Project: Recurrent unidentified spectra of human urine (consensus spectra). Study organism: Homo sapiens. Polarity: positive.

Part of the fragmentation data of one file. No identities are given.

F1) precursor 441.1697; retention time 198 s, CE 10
441.169   100
320.150   1
114.066   1
182.118   1

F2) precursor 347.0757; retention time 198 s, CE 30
152.070   100
208.028   22
226.038   15
278.033   14
153.074   13
110.060   8
250.038   6
262.038   5
306.028   4
180.049   3
304.049   3
154.076   3
171.044   3
296.044   2

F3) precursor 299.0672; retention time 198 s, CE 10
299.067   100
186.019   19
136.037   3
259.001   1
271.013   1
136.061   1
187.023   1

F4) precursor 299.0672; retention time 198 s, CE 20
186.019   100
299.067   29
136.037   21
187.023   3
136.062   2

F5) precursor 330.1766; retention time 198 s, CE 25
114.066   100
227.048   8
245.058   3
288.084   2

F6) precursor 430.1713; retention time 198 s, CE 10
430.171   100
298.115   1
402.047   1
301.133   1

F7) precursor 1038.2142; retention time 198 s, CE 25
384.023   100
268.012   44
226.001   44
402.034   41
296.007   16
280.012   14
298.022   7
152.071   6
292.012   5
308.006   5
253.996   4
366.012   4
535.087   4
304.012   4
322.023   3
208.999   2
224.001   2

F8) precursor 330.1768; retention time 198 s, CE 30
114.066   100
227.047   6
245.058   3

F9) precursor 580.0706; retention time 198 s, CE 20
350.085   100
174.053   12
252.976   5
224.001   3
382.023   3

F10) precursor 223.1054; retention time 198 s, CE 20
223.105   100
205.095   10

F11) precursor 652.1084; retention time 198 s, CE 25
344.033   100
224.001   74
385.033   72
343.023   56
476.076   37
252.991   32
501.044   22
382.022   20
325.012   18
264.991   16
397.033   15
210.980   11
371.018   10
425.029   9
369.002   7
276.991   6
471.033   6
443.040   5
413.029   5
441.023   5
139.051   4
266.012   4
307.001   4
292.986   4
399.013   4
400.033   3
325.032   3

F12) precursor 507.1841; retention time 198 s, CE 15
180.088   100
